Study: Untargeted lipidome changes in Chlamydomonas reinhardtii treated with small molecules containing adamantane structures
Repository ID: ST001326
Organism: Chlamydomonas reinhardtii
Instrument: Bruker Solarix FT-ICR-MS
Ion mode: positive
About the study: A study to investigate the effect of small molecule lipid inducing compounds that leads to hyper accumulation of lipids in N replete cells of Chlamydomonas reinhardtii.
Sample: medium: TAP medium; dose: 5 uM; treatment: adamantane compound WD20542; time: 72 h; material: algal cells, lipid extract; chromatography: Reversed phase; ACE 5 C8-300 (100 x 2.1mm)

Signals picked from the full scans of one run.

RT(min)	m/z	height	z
24.64	1447.016	2.0e6	1
24.64	798.444	1.8e6	1
24.65	800.609	3.6e6	1
24.65	1530.961	2.0e6	1
24.65	1473.983	1.7e6	-
24.66	887.459	5.1e6	-
24.66	387.272	4.9e6	2
24.66	636.544	4.1e6	-
24.66	1759.058	3.6e6	1
24.66	774.415	3.3e6	1
24.66	387.287	2.4e6	2
24.66	1627.829	2.4e6	1
24.66	1654.078	2.1e6	1
24.66	580.843	1.8e6	-
24.68	1531.107	6.6e6	1
24.68	872.633	4.0e6	-
24.68	1627.554	3.0e6	1
24.68	779.541	2.2e6	-
24.68	1560.991	1.9e6	1
24.68	1740.963	1.9e6	-
24.69	1627.917	5.0e6	1
24.69	1533.793	4.5e6	1
24.69	871.759	4.5e6	-
24.69	798.535	3.3e6	1
24.69	800.575	2.6e6	1
24.70	1744.360	4.5e6	1
24.70	1758.055	3.5e6	-
24.70	435.853	1.8e6	-
24.71	435.740	7.7e6	-
24.71	1944.910	2.8e6	-
24.71	1533.490	2.2e6	1
24.73	887.549	2.7e6	-
24.74	872.062	7.0e6	-
24.75	872.720	4.9e6	-
24.75	887.516	2.5e6	1
24.75	581.033	2.1e6	-
24.75	904.587	2.1e6	-
24.76	290.550	4.8e6	-
24.76	1940.699	4.4e6	-
24.76	581.177	3.0e6	-
24.76	580.710	2.0e6	-
24.76	1065.570	1.9e6	-
24.78	1533.740	2.3e6	1
24.78	1800.978	2.3e6	1
24.78	1489.809	1.7e6	-
24.79	580.981	3.0e6	-
24.79	580.700	2.5e6	-
24.79	873.650	2.4e6	-
24.80	872.148	4.2e6	-
24.80	870.836	3.8e6	-
24.80	435.499	3.1e6	2
24.80	580.612	2.5e6	3
24.80	904.530	2.2e6	-
24.80	580.773	1.8e6	3
24.80	218.385	1.7e6	-
24.81	436.231	7.8e6	2
24.81	218.135	7.6e6	-
24.81	217.896	7.5e6	-
24.81	174.320	5.9e6	-
24.81	290.555	4.1e6	3
24.81	580.675	3.2e6	3
24.81	174.310	2.9e6	-
24.81	174.513	2.2e6	-
24.81	872.804	2.2e6	-
24.81	1764.033	2.0e6	-
24.81	290.846	2.0e6	-
24.81	872.897	1.9e6	-
24.81	435.517	1.8e6	2
24.81	893.537	1.8e6	-
24.82	874.411	4.5e6	-
24.82	581.042	2.3e6	-
24.82	1740.910	2.0e6	-
24.82	1745.590	1.7e6	-
24.83	1932.331	5.0e6	-
24.83	174.316	4.8e6	-
24.83	174.516	3.4e6	-
24.83	580.647	3.1e6	1
24.83	875.568	2.2e6	-
24.83	174.307	2.0e6	-
24.83	1799.975	2.0e6	-
24.84	1421.137	3.3e6	1
24.84	645.482	2.3e6	-
24.84	174.510	1.8e6	-
24.85	435.855	2.7e6	-
24.85	1513.006	2.6e6	-
24.85	291.176	2.3e6	-
24.86	217.898	7.2e6	-
24.86	871.831	4.5e6	-
24.86	174.324	3.5e6	-
24.86	436.786	2.8e6	2
24.86	291.191	2.3e6	-
24.86	929.569	1.7e6	-
24.89	871.160	3.0e6	-
24.90	1487.964	3.5e6	-
24.90	871.109	3.5e6	-
24.90	1569.979	2.3e6	1
24.90	601.494	1.8e6	-
24.91	1511.997	2.5e6	-
24.92	1092.703	4.4e6	1
24.92	1436.071	4.2e6	1
24.92	1488.004	3.9e6	1
24.92	218.147	3.8e6	-
24.92	1489.597	2.1e6	1
24.92	1092.568	1.8e6	1
24.93	756.538	7.1e6	1
24.93	706.525	5.0e6	-
24.93	894.503	2.3e6	-
24.93	1507.929	2.2e6	1
24.93	888.599	1.7e6	-
24.93	1465.613	1.7e6	1
24.94	906.663	4.7e6	1
24.94	906.604	3.5e6	1
24.94	1230.866	2.4e6	-
24.94	760.560	1.8e6	-
24.94	854.585	1.8e6	1
24.95	938.619	7.7e6	1
24.95	217.905	5.6e6	-
24.95	1928.188	4.0e6	-
24.95	290.558	2.4e6	-
24.95	290.878	2.2e6	-
24.95	907.698	2.1e6	-
24.95	619.519	1.7e6	-
24.96	612.530	7.1e6	-
24.96	435.723	6.1e6	-
24.96	1613.020	5.1e6	1
24.96	1255.033	4.0e6	1
24.96	1206.871	2.9e6	1
24.96	366.272	2.8e6	-
24.96	732.409	2.8e6	-
24.96	1506.922	2.5e6	-
24.96	758.410	2.0e6	-
24.96	1652.089	1.7e6	1
24.97	706.491	6.3e6	1
24.97	1932.344	4.8e6	-
24.97	1940.712	4.5e6	-
24.97	964.635	3.3e6	1
24.97	469.291	2.3e6	2
24.97	435.703	2.0e6	-
24.99	1235.988	4.3e6	1
24.99	938.479	3.4e6	1
24.99	748.526	2.1e6	1
24.99	1184.039	1.7e6	1
25.00	290.549	7.1e6	-
25.00	798.621	4.5e6	1
25.00	636.466	4.3e6	1
25.00	734.539	4.2e6	-
25.00	964.666	4.1e6	1
25.00	1230.737	3.1e6	1
25.00	964.563	3.0e6	1
25.01	290.535	4.6e6	-
25.01	435.840	4.1e6	-
25.01	893.514	3.2e6	1
25.01	636.499	3.1e6	1
25.01	743.498	3.0e6	-
25.01	1361.002	2.6e6	1
25.01	940.659	1.7e6	-
25.02	1231.942	4.7e6	-
25.02	906.695	3.2e6	-
25.02	1275.955	2.6e6	-
25.03	790.610	5.1e6	1
25.03	577.474	3.6e6	1
25.03	964.484	1.7e6	1
25.04	647.365	1.7e6	-
25.05	1944.908	2.9e6	-
25.05	601.493	2.4e6	-
25.05	1232.941	2.1e6	-
25.05	764.597	1.9e6	1
25.06	1181.021	6.7e6	1
25.06	647.428	2.9e6	1
25.06	1185.972	2.2e6	1
25.06	1311.996	2.0e6	-
25.07	707.511	6.7e6	1
25.07	353.271	2.0e6	2
25.07	1180.748	1.9e6	1
25.09	1094.714	7.5e6	1
25.09	366.278	6.8e6	2
25.09	1211.988	6.4e6	-
25.09	1180.964	4.0e6	1
25.09	578.491	2.9e6	-
25.09	1213.988	2.8e6	1
25.09	1094.484	2.5e6	1
25.09	706.405	2.0e6	-
25.09	748.498	2.0e6	-
25.10	647.445	5.5e6	1
25.10	1094.636	3.8e6	-
25.10	756.533	3.6e6	-
25.10	577.444	3.5e6	1
25.10	1181.910	2.6e6	-
25.10	908.618	2.4e6	-
25.10	650.642	2.4e6	1
25.11	612.472	5.4e6	1
25.11	1274.952	3.1e6	-
25.11	1924.023	2.9e6	-
25.12	353.254	4.9e6	2
25.12	1940.688	4.5e6	-
25.12	908.706	3.2e6	-
25.12	1212.884	3.0e6	-
25.12	926.580	2.3e6	-
25.12	306.258	2.1e6	2
25.12	603.527	2.1e6	1
25.12	953.552	1.7e6	-
25.13	1212.987	5.6e6	-
25.13	603.461	2.8e6	2
25.13	1310.993	2.2e6	-
25.13	1211.703	1.9e6	-
25.14	798.602	6.0e6	-
25.14	953.595	2.6e6	-
25.14	647.401	2.5e6	-
25.14	798.497	2.0e6	1
25.14	1228.966	2.0e6	-
25.14	1161.994	1.8e6	-
25.15	612.504	6.3e6	1
25.15	371.761	2.0e6	-
25.15	565.532	1.7e6	-
25.16	798.551	4.5e6	1
25.16	645.638	2.8e6	-
25.16	882.690	2.5e6	1
25.16	858.631	2.0e6	-
25.16	843.657	1.9e6	1
25.17	379.311	5.5e6	-
25.17	565.557	4.5e6	1
25.17	952.592	4.1e6	-
25.17	706.407	2.3e6	1
25.17	759.373	2.1e6	-
25.17	952.418	1.9e6	1
25.17	353.265	1.8e6	2
25.19	1160.047	6.9e6	1
25.19	1336.658	6.2e6	1
25.19	1932.349	5.0e6	-
25.19	1940.716	4.5e6	-
25.19	707.519	4.5e6	-
25.19	799.605	3.3e6	-
25.20	1336.862	6.9e6	1
25.20	189.641	3.8e6	-
25.20	758.690	3.3e6	-
25.20	1227.964	2.4e6	-
25.20	1159.785	2.0e6	1
25.20	371.282	1.8e6	2
25.21	1130.087	2.7e6	1
25.22	601.508	7.5e6	1
25.22	758.339	4.3e6	-
25.22	1928.195	4.1e6	-
25.22	758.292	2.4e6	-
25.23	744.507	6.1e6	-
25.23	379.812	3.2e6	-
25.23	1485.434	1.8e6	-
25.24	873.535	5.1e6	-
25.24	189.642	4.0e6	-
25.24	601.438	2.0e6	1
25.25	741.918	4.4e6	1
25.25	247.500	3.2e6	3
25.25	247.518	1.9e6	-
25.25	858.616	1.9e6	-
25.25	856.657	1.7e6	-
25.26	2225.406	4.1e6	1
25.26	247.511	2.7e6	3
25.26	1483.378	2.5e6	-
25.26	1323.098	2.5e6	1
25.26	883.682	2.0e6	-
25.26	151.719	1.9e6	-
25.26	1486.778	1.9e6	-
25.26	1510.019	1.9e6	1
25.27	742.009	3.6e6	1
25.27	371.267	3.3e6	-
25.27	1502.063	2.3e6	-
25.27	745.473	2.3e6	-
25.27	185.628	2.1e6	-
25.27	764.441	1.9e6	-
25.27	247.509	1.7e6	-
25.29	743.370	6.9e6	-
25.29	379.322	6.5e6	-
25.29	247.506	3.4e6	3
25.29	601.471	2.9e6	1
25.29	1505.984	1.8e6	1
25.30	408.288	4.1e6	2
25.30	761.589	3.3e6	-
25.30	882.673	3.3e6	-
25.30	189.896	3.0e6	-
25.30	781.537	2.0e6	-
25.30	768.475	1.9e6	1
25.31	1484.427	2.2e6	-
25.31	408.303	2.2e6	2
25.31	1421.980	2.0e6	-
25.31	1447.907	1.8e6	-
25.32	253.186	5.1e6	-
25.32	1500.057	3.9e6	1
25.32	742.593	3.4e6	1
25.32	189.892	3.3e6	-
25.32	952.497	2.8e6	-
25.32	371.227	2.8e6	2
25.32	742.291	2.7e6	-
25.32	882.610	2.7e6	1
25.32	744.375	1.9e6	-
25.32	189.901	1.9e6	-
25.33	1445.992	7.2e6	1
25.33	379.802	4.4e6	-
25.33	189.657	3.5e6	-
25.33	816.436	3.3e6	-
25.33	1445.582	1.9e6	1
25.34	816.497	5.9e6	1
25.34	189.642	5.5e6	2
25.34	645.679	2.8e6	-
25.34	759.758	2.0e6	-
25.34	1623.198	1.7e6	1
25.34	408.313	1.7e6	2
25.35	252.847	5.9e6	3
25.35	952.572	4.5e6	1
25.35	1944.925	2.9e6	-
25.35	1518.035	2.5e6	-
25.35	1420.976	2.3e6	-
25.36	189.651	7.0e6	-
25.36	1516.108	5.2e6	1
25.36	704.456	3.3e6	1
25.36	704.510	2.1e6	1
25.36	953.501	1.8e6	-
25.37	1924.052	2.8e6	-
25.37	645.654	2.6e6	-
25.37	151.719	2.5e6	-
25.37	818.560	2.4e6	-
25.37	244.525	2.2e6	-
25.37	1472.009	2.0e6	1
25.37	646.117	1.9e6	-
25.37	817.437	1.8e6	-
25.38	379.754	4.8e6	-
25.38	843.638	2.7e6	1
25.38	843.586	2.1e6	1
25.38	759.289	1.8e6	-
25.40	759.652	4.5e6	-
25.40	183.138	4.0e6	-
25.40	759.699	3.3e6	1
25.41	379.815	2.3e6	-
25.42	732.335	7.2e6	-
25.42	758.284	3.0e6	-
25.42	780.494	2.3e6	-
25.43	1474.044	3.6e6	1
25.43	366.239	2.5e6	-
25.43	801.520	1.7e6	-
25.44	1493.079	1.9e6	-
25.45	758.334	7.2e6	-
25.45	1489.666	2.6e6	1
25.46	252.852	6.7e6	-
25.46	732.743	2.8e6	2
25.46	379.244	2.3e6	-
25.47	1492.033	5.1e6	-
25.47	758.770	3.2e6	-
25.47	800.516	2.9e6	-
25.47	1096.731	2.8e6	-
25.47	758.217	1.9e6	-
25.47	732.223	1.8e6	-
25.47	1213.988	1.8e6	-
25.47	1490.861	1.7e6	-
25.48	800.564	3.8e6	1
25.48	366.229	3.1e6	-
25.48	735.574	2.9e6	-
25.48	244.509	2.9e6	3
25.48	1944.881	2.7e6	-
25.48	244.171	2.5e6	-
25.48	758.811	1.9e6	-
25.50	1463.668	2.9e6	1
25.51	183.139	7.3e6	-
25.51	1924.008	2.8e6	-
25.51	1394.952	2.8e6	1
25.51	183.389	2.8e6	-
25.51	706.524	2.7e6	1
25.51	183.392	2.6e6	-
25.51	732.811	1.7e6	-
25.52	733.342	4.6e6	1
25.52	183.152	4.6e6	-
25.52	183.133	2.1e6	-
25.53	366.791	4.7e6	-
25.53	244.533	3.0e6	-
25.54	885.690	6.3e6	-
25.54	395.282	4.6e6	-
25.54	790.435	3.9e6	1
25.54	645.472	2.7e6	-
25.54	927.491	2.6e6	1
25.54	645.007	2.0e6	-
25.54	395.307	2.0e6	2
25.54	817.521	1.9e6	1
25.55	244.515	4.7e6	3
25.55	754.482	4.3e6	1
25.55	733.671	3.2e6	-
25.55	1010.661	2.9e6	-
25.55	732.225	2.3e6	-
25.55	244.172	2.2e6	-
25.55	183.397	1.9e6	-
25.56	790.491	6.5e6	1
25.56	926.557	6.1e6	1
25.56	1932.303	5.0e6	-
25.56	817.576	4.9e6	1
25.56	1928.150	4.4e6	-
25.56	244.525	4.2e6	-
25.57	953.593	1.9e6	-
25.57	1010.574	1.8e6	1
25.58	926.487	4.2e6	-
25.58	911.705	2.3e6	-
25.58	645.499	2.1e6	-
25.58	645.034	1.8e6	-
25.60	800.540	1.7e6	-
25.61	926.578	5.3e6	-
